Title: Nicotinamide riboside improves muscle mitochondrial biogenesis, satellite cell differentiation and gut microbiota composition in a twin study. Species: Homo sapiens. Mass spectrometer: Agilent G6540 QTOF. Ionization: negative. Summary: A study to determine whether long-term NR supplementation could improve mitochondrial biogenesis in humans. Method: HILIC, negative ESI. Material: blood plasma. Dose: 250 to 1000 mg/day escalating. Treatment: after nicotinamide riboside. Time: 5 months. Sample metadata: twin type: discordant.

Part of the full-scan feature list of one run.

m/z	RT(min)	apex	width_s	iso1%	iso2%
637.007	8.96	8.2e2	15	-	-
566.989	8.96	8.1e2	12	-	-
396.997	8.97	8.8e2	7	-	-
434.991	8.97	8.5e2	6	-	-
571.001	8.98	8.7e2	13	-	-
372.994	8.98	8.3e2	10	-	-
418.994	9.00	8.7e2	7	-	-
438.992	9.02	8.8e2	7	-	-
305.000	9.02	8.4e2	7	-	-
583.001	9.03	9.7e2	21	-	-
470.999	9.03	8.6e2	21	-	-
631.002	9.03	8.4e2	14	-	-
635.002	9.04	9.1e2	15	-	-
314.990	9.04	8.9e2	10	-	-
256.987	9.04	8.2e2	3	-	-
452.994	9.05	9.7e2	24	-	-
308.999	9.07	1.1e3	42	-	-
470.988	9.08	9.6e2	13	-	-
648.999	9.08	8.1e2	16	-	-
350.990	9.09	1.1e3	15	-	-
336.992	9.09	9.0e2	6	-	-
530.993	9.09	8.3e2	5	-	-
434.998	9.10	8.2e2	17	-	-
368.988	9.11	9.1e2	13	-	-
421.000	9.12	1.2e3	5	-	-
358.997	9.13	1.1e3	14	-	-
466.998	9.13	9.6e2	21	-	-
423.002	9.13	8.7e2	9	-	-
510.998	9.14	9.4e2	24	-	-
434.992	9.14	8.4e2	8	-	-
549.002	9.14	8.1e2	10	-	-
356.990	9.15	8.3e2	8	-	-
357.000	9.16	9.5e2	4	-	-
458.992	9.16	8.5e2	21	-	-
180.973	9.16	8.1e2	4	-	-
405.001	9.17	8.8e2	10	-	-
396.999	9.17	8.7e2	4	-	-
450.999	9.19	1.1e3	6	-	-
370.995	9.19	9.5e2	13	-	-
376.991	9.19	8.6e2	21	-	-
614.998	9.19	8.5e2	10	-	-
440.993	9.20	8.3e2	17	-	-
412.986	9.21	8.2e2	6	-	-
721.006	9.22	9.0e2	6	-	-
389.001	9.23	9.3e2	13	-	-
390.995	9.23	9.3e2	15	-	-
356.995	9.24	1.2e3	9	-	-
502.996	9.24	1.0e3	15	-	-
268.987	9.25	1.1e3	27	-	-
745.005	9.25	9.7e2	10	-	-
456.993	9.25	9.6e2	18	-	-
601.002	9.26	8.4e2	8	-	-
368.988	9.27	9.1e2	7	-	-
296.995	9.28	8.8e2	7	-	-
505.000	9.29	9.6e2	6	-	-
350.993	9.30	9.0e2	19	-	-
318.985	9.31	9.9e2	7	-	-
418.994	9.31	9.1e2	17	-	-
647.002	9.31	8.1e2	15	-	-
258.999	9.32	1.0e3	24	-	-
520.992	9.32	9.0e2	6	-	-
522.998	9.32	8.6e2	17	-	-
374.990	9.34	1.1e3	20	-	-
534.996	9.34	8.5e2	38	-	-
482.996	9.34	8.4e2	21	-	-
669.000	9.34	8.1e2	12	-	-
324.992	9.35	8.9e2	15	-	-
284.996	9.36	9.4e2	6	-	-
500.992	9.36	8.1e2	6	-	-
497.002	9.37	9.4e2	8	-	-
318.988	9.38	9.0e2	6	-	-
450.991	9.39	9.2e2	23	-	-
314.990	9.39	8.6e2	23	-	-
506.991	9.39	8.3e2	7	-	-
440.996	9.41	1.1e3	28	-	-
488.998	9.41	1.0e3	31	-	-
322.994	9.41	9.3e2	12	-	-
562.990	9.41	9.2e2	10	-	-
256.988	9.41	9.2e2	3	-	-
454.996	9.41	9.2e2	32	-	-
561.002	9.41	8.2e2	6	-	-
300.995	9.43	9.8e2	12	-	-
501.001	9.43	9.2e2	8	-	-
487.002	9.44	9.2e2	9	-	-
274.995	9.44	8.2e2	6	-	-
496.992	9.45	9.9e2	8	-	-
436.994	9.47	9.9e2	12	-	-
505.002	9.47	8.4e2	4	-	-
506.998	9.47	8.2e2	12	-	-
356.995	9.48	9.2e2	9	-	-
268.987	9.48	9.1e2	13	-	-
453.002	9.48	8.7e2	11	-	-
538.999	9.48	8.3e2	23	-	-
508.994	9.48	8.1e2	28	-	-
294.985	9.49	1.1e3	9	-	-
601.011	9.49	1.0e3	9	-	-
406.995	9.50	9.0e2	27	-	-
244.987	9.51	1.0e3	15	-	-
358.996	9.52	1.1e3	24	-	-
376.990	9.52	1.0e3	24	-	-
119.036	9.52	1.0e3	5	-	-
432.993	9.53	8.5e2	7	-	-
318.989	9.55	1.1e3	4	-	-
418.996	9.55	8.3e2	16	-	-
292.987	9.56	9.4e2	4	-	-
280.990	9.56	8.8e2	6	-	-
648.999	9.56	8.2e2	35	-	-
326.990	9.57	1.3e3	41	-	-
346.995	9.57	8.8e2	12	-	-
502.997	9.58	9.1e2	13	-	-
360.993	9.58	8.2e2	9	-	-
336.992	9.59	9.6e2	21	-	-
490.993	9.59	9.3e2	34	-	-
180.989	9.59	8.6e2	13	-	-
382.998	9.60	9.0e2	7	-	-
544.999	9.60	8.7e2	17	-	-
388.992	9.62	8.4e2	5	-	-
550.995	9.63	1.0e3	21	-	-
296.995	9.63	9.6e2	3	-	-
566.991	9.63	9.2e2	4	-	-
368.990	9.65	8.4e2	5	-	-
609.007	9.65	8.1e2	7	-	-
456.996	9.67	8.6e2	26	-	-
653.009	9.68	8.2e2	3	-	-
318.985	9.69	9.3e2	3	-	-
499.005	9.70	1.0e3	6	-	-
398.989	9.71	9.3e2	4	-	-
587.001	9.71	8.5e2	42	-	-
390.999	9.72	9.4e2	28	-	-
444.993	9.72	8.2e2	13	-	-
388.999	9.72	8.1e2	9	-	-
356.993	9.73	1.2e3	15	-	-
440.998	9.73	9.2e2	21	-	-
294.983	9.73	8.4e2	3	-	-
400.992	9.75	9.2e2	17	-	-
338.994	9.75	8.8e2	4	-	-
512.999	9.75	8.2e2	32	-	-
300.993	9.75	8.1e2	32	-	-
466.996	9.76	8.2e2	27	-	-
318.989	9.77	1.0e3	10	-	-
322.995	9.77	9.8e2	24	-	-
468.992	9.77	8.1e2	8	-	-
472.993	9.77	8.1e2	26	-	-
470.994	9.78	9.6e2	45	-	-
306.996	9.79	9.3e2	32	-	-
544.999	9.79	8.6e2	6	-	-
448.997	9.79	8.5e2	12	-	-
528.999	9.79	8.5e2	78	-	-
565.004	9.80	1.0e3	13	-	-
526.998	9.80	8.1e2	20	-	-
647.012	9.81	8.2e2	11	-	-
440.991	9.82	9.7e2	6	-	-
502.991	9.82	8.3e2	8	-	-
314.992	9.83	8.7e2	9	-	-
616.999	9.83	8.5e2	22	-	-
388.993	9.83	8.5e2	7	-	-
579.000	9.83	8.2e2	7	-	-
226.993	9.85	1.2e3	7	-	-
390.999	9.85	9.4e2	24	-	-
562.998	9.85	8.5e2	26	-	-
406.990	9.86	1.0e3	3	-	-
358.999	9.87	8.7e2	7	-	-
256.988	9.88	8.5e2	13	-	-
268.988	9.89	1.2e3	9	-	-
454.999	9.89	9.9e2	24	-	-
228.991	9.90	8.5e2	9	-	-
318.983	9.91	8.5e2	7	-	-
551.007	9.91	8.5e2	4	-	-
372.994	9.92	1.0e3	8	-	-
350.991	9.92	1.0e3	21	-	-
422.997	9.93	8.7e2	10	-	-
450.989	9.94	1.1e3	6	-	-
324.995	9.94	9.2e2	32	-	-
378.996	9.94	8.8e2	9	-	-
502.997	9.94	8.7e2	16	-	-
344.988	9.95	8.7e2	5	-	-
370.997	9.95	8.6e2	17	-	-
739.000	9.95	8.4e2	12	-	-
522.995	9.96	8.3e2	18	-	-
244.987	9.98	1.1e3	26	-	-
386.991	9.98	9.1e2	73	-	-
394.991	9.98	8.2e2	17	-	-
542.995	9.99	8.7e2	6	-	-
318.987	10.00	8.8e2	4	-	-
368.989	10.01	8.9e2	20	-	-
528.991	10.01	8.1e2	16	-	-
582.996	10.03	9.8e2	13	-	-
416.998	10.04	8.6e2	18	-	-
643.008	10.04	8.4e2	4	-	-
314.993	10.05	9.5e2	5	-	-
637.003	10.05	8.6e2	20	-	-
468.999	10.06	1.2e3	17	-	-
549.000	10.06	9.1e2	45	-	-
396.993	10.07	9.1e2	43	-	-
508.995	10.07	8.8e2	28	-	-
655.000	10.07	8.6e2	23	-	-
567.000	10.07	8.1e2	14	-	-
338.999	10.08	9.0e2	4	-	-
314.988	10.08	8.3e2	4	-	-
472.991	10.08	8.1e2	6	-	-
